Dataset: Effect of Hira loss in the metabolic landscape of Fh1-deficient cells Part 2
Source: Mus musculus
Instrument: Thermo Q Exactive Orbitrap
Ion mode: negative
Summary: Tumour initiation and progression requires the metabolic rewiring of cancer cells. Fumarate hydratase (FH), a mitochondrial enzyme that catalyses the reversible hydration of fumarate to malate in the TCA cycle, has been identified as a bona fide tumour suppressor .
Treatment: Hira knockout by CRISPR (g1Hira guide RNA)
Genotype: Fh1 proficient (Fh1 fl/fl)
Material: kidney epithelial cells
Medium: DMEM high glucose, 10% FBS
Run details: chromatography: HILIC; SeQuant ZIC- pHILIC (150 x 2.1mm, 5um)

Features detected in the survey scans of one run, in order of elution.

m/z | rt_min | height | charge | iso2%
303.145 | 3.62 | 1.1e5 | - | -
215.093 | 3.62 | 9.0e4 | - | -
269.103 | 3.62 | 7.3e4 | - | -
380.187 | 3.62 | 7.0e4 | - | -
351.133 | 3.64 | 7.4e5 | 1 | -
338.038 | 3.64 | 3.9e5 | - | -
204.064 | 3.64 | 2.8e5 | - | -
188.093 | 3.64 | 1.8e5 | - | -
386.183 | 3.64 | 1.7e5 | 1 | -
248.054 | 3.64 | 1.3e5 | - | -
260.129 | 3.64 | 1.2e5 | - | -
78.919 | 3.64 | 1.2e5 | - | -
330.131 | 3.64 | 8.9e4 | - | -
586.248 | 3.64 | 8.5e4 | - | -
172.958 | 3.64 | 8.0e4 | - | -
119.050 | 3.64 | 8.0e4 | - | -
173.082 | 3.64 | 7.9e4 | - | -
129.032 | 3.64 | 7.4e4 | - | -
217.083 | 3.66 | 8.6e5 | 1 | -
73.030 | 3.66 | 8.5e5 | 1 | -
375.160 | 3.66 | 5.0e5 | 1 | -
222.044 | 3.66 | 4.9e5 | - | -
201.088 | 3.66 | 4.7e5 | - | -
140.072 | 3.66 | 4.1e5 | - | -
353.116 | 3.66 | 3.3e5 | - | -
204.088 | 3.66 | 1.9e5 | - | -
249.049 | 3.66 | 1.9e5 | - | -
118.051 | 3.66 | 1.7e5 | - | -
562.221 | 3.66 | 1.6e5 | - | -
329.151 | 3.66 | 1.6e5 | - | -
139.007 | 3.66 | 1.4e5 | - | -
244.119 | 3.66 | 1.2e5 | - | -
265.148 | 3.66 | 1.1e5 | - | -
538.194 | 3.66 | 1.1e5 | - | -
391.126 | 3.66 | 1.0e5 | - | -
284.031 | 3.66 | 9.6e4 | - | -
235.121 | 3.66 | 8.7e4 | - | -
243.087 | 3.66 | 8.2e4 | - | -
192.067 | 3.66 | 8.0e4 | - | -
343.064 | 3.66 | 7.9e4 | - | -
346.151 | 3.66 | 7.1e4 | - | -
174.056 | 3.66 | 7.0e4 | - | -
172.993 | 3.66 | 7.0e4 | - | -
251.148 | 3.66 | 6.6e4 | - | -
146.046 | 3.68 | 5.7e5 | - | -
135.066 | 3.68 | 3.5e5 | - | -
315.097 | 3.68 | 3.3e5 | 1 | -
165.069 | 3.68 | 2.3e5 | - | -
115.921 | 3.68 | 2.0e5 | - | -
310.130 | 3.68 | 1.5e5 | - | -
80.917 | 3.68 | 1.4e5 | - | -
128.030 | 3.68 | 1.2e5 | - | -
356.160 | 3.68 | 1.2e5 | - | -
342.135 | 3.68 | 1.1e5 | - | -
260.060 | 3.68 | 9.6e4 | - | -
194.906 | 3.68 | 8.0e4 | - | -
397.198 | 3.68 | 7.9e4 | - | -
230.115 | 3.68 | 7.6e4 | - | -
215.056 | 3.68 | 7.3e4 | - | -
141.924 | 3.68 | 6.8e4 | - | -
408.142 | 3.70 | 5.2e5 | 1 | -
223.109 | 3.70 | 8.6e4 | - | -
328.156 | 3.70 | 8.4e4 | - | -
72.009 | 3.70 | 7.5e4 | - | -
239.093 | 3.70 | 7.2e4 | - | -
316.140 | 3.70 | 7.0e4 | - | -
103.077 | 3.70 | 7.0e4 | - | -
164.131 | 3.70 | 6.6e4 | - | -
91.040 | 3.72 | 4.7e5 | - | -
306.058 | 3.72 | 3.5e5 | - | -
243.062 | 3.72 | 2.6e5 | - | -
223.039 | 3.72 | 1.4e5 | - | -
229.083 | 3.72 | 1.3e5 | - | -
413.168 | 3.72 | 7.9e4 | - | -
298.141 | 3.72 | 6.6e4 | - | -
173.057 | 3.72 | 6.6e4 | - | -
461.161 | 3.72 | 6.5e4 | - | -
129.056 | 3.75 | 4.2e5 | - | -
410.158 | 3.75 | 1.5e5 | - | -
294.180 | 3.75 | 1.0e5 | - | -
324.987 | 3.75 | 9.1e4 | - | -
189.077 | 3.75 | 8.4e4 | - | -
330.172 | 3.75 | 8.0e4 | - | -
481.194 | 3.75 | 7.3e4 | - | -
322.989 | 3.75 | 7.0e4 | - | -
372.105 | 3.77 | 4.9e5 | 1 | -
533.231 | 3.77 | 1.8e5 | 1 | -
245.078 | 3.77 | 1.2e5 | - | -
219.167 | 3.77 | 1.0e5 | - | -
156.963 | 3.77 | 8.2e4 | - | -
135.066 | 3.79 | 8.9e5 | - | -
85.030 | 3.79 | 6.1e5 | - | -
250.037 | 3.79 | 1.5e5 | - | -
279.060 | 3.81 | 1.9e5 | - | -
374.121 | 3.81 | 1.6e5 | - | -
167.054 | 3.81 | 6.9e4 | - | -
91.040 | 3.83 | 6.8e5 | - | -
87.009 | 3.83 | 4.8e5 | - | -
377.143 | 3.83 | 2.4e5 | - | -
328.046 | 3.83 | 8.2e4 | - | -
257.078 | 3.83 | 8.0e4 | - | -
355.098 | 3.85 | 9.9e4 | - | -
308.074 | 3.87 | 1.0e5 | - | -
117.019 | 3.94 | 4.0e5 | - | -
251.032 | 3.94 | 2.0e5 | - | -
85.004 | 3.94 | 7.1e4 | - | -
356.172 | 3.96 | 9.4e4 | - | -
83.025 | 3.96 | 7.1e4 | - | -
98.025 | 3.98 | 6.7e5 | - | -
569.142 | 3.98 | 1.5e5 | - | -
209.949 | 3.98 | 1.1e5 | - | -
244.171 | 3.98 | 9.7e4 | - | -
237.092 | 3.98 | 9.1e4 | - | -
161.914 | 3.98 | 7.8e4 | - | -
91.040 | 4.00 | 3.5e5 | - | -
358.054 | 4.00 | 1.8e5 | - | -
654.120 | 4.00 | 1.1e5 | - | -
528.009 | 4.00 | 7.5e4 | - | -
695.253 | 4.00 | 6.6e4 | - | -
101.065 | 4.00 | 6.5e4 | - | -
444.199 | 4.02 | 2.8e5 | 1 | -
484.165 | 4.02 | 1.6e5 | - | -
443.032 | 4.02 | 1.2e5 | - | -
226.084 | 4.04 | 1.0e5 | - | -
234.995 | 4.04 | 7.4e4 | - | -
530.180 | 4.06 | 8.6e5 | 1 | 6
130.095 | 4.06 | 1.9e5 | - | -
124.984 | 4.06 | 1.4e5 | - | -
235.954 | 4.08 | 1.3e5 | - | -
300.120 | 4.10 | 3.1e5 | - | -
247.094 | 4.10 | 2.7e5 | - | -
236.060 | 4.10 | 1.7e5 | - | -
575.126 | 4.10 | 1.0e5 | - | -
635.190 | 4.10 | 1.0e5 | - | -
152.002 | 4.10 | 8.1e4 | - | -
101.057 | 4.10 | 6.9e4 | - | -
148.040 | 4.13 | 8.0e5 | - | -
467.184 | 4.13 | 5.0e5 | 1 | -
424.102 | 4.13 | 1.7e5 | - | -
364.038 | 4.13 | 1.2e5 | - | -
222.765 | 4.13 | 1.1e5 | - | -
146.013 | 4.13 | 7.2e4 | - | -
213.013 | 4.15 | 7.6e5 | - | -
449.178 | 4.15 | 9.0e4 | - | -
196.073 | 4.15 | 8.4e4 | - | -
355.188 | 4.15 | 8.4e4 | - | -
280.079 | 4.17 | 3.2e5 | - | -
191.031 | 4.17 | 3.0e5 | - | -
111.009 | 4.17 | 7.9e4 | - | -
551.214 | 4.17 | 7.8e4 | - | -
97.030 | 4.17 | 6.8e4 | - | -
73.030 | 4.19 | 8.5e5 | - | -
111.020 | 4.19 | 5.6e5 | - | -
130.082 | 4.19 | 3.0e5 | - | -
96.970 | 4.21 | 5.4e5 | - | -
128.051 | 4.21 | 4.3e5 | - | -
128.043 | 4.21 | 3.0e5 | - | -
128.019 | 4.21 | 2.5e5 | - | -
127.995 | 4.21 | 2.4e5 | - | -
130.095 | 4.21 | 2.0e5 | - | -
701.237 | 4.21 | 1.7e5 | 1 | -
177.034 | 4.21 | 1.2e5 | - | -
221.150 | 4.21 | 1.1e5 | - | -
491.152 | 4.21 | 1.1e5 | - | -
459.083 | 4.21 | 8.1e4 | - | -
115.040 | 4.23 | 5.1e5 | - | -
128.029 | 4.23 | 4.0e5 | - | -
128.027 | 4.23 | 3.7e5 | - | -
128.049 | 4.23 | 3.6e5 | - | -
550.212 | 4.23 | 2.7e5 | - | -
128.045 | 4.23 | 2.6e5 | - | -
131.084 | 4.23 | 2.4e5 | - | -
170.028 | 4.23 | 7.4e4 | - | -
129.032 | 4.25 | 4.9e5 | - | -
641.173 | 4.25 | 2.5e5 | - | -
158.082 | 4.25 | 1.8e5 | - | -
126.905 | 4.25 | 1.4e5 | - | -
105.936 | 4.25 | 9.0e4 | - | -
298.141 | 4.25 | 7.8e4 | - | -
123.009 | 4.25 | 7.1e4 | - | -
117.019 | 4.27 | 5.0e5 | - | -
227.961 | 4.27 | 4.8e5 | - | -
533.231 | 4.27 | 2.2e5 | 1 | -
226.012 | 4.27 | 1.2e5 | - | -
820.572 | 4.27 | 9.6e4 | - | -
243.956 | 4.27 | 8.4e4 | - | -
218.104 | 4.27 | 7.0e4 | - | -
176.056 | 4.29 | 4.4e5 | - | -
430.085 | 4.29 | 4.3e5 | 1 | -
189.088 | 4.29 | 1.4e5 | - | -
310.130 | 4.29 | 1.4e5 | - | -
368.108 | 4.29 | 1.3e5 | - | -
130.047 | 4.29 | 9.2e4 | - | -
130.129 | 4.29 | 8.8e4 | - | -
82.030 | 4.29 | 8.7e4 | - | -
194.119 | 4.29 | 7.7e4 | - | -
227.072 | 4.29 | 7.3e4 | - | -
490.148 | 4.31 | 6.0e5 | - | -
366.167 | 4.31 | 4.6e5 | - | -
128.021 | 4.31 | 3.6e5 | - | -
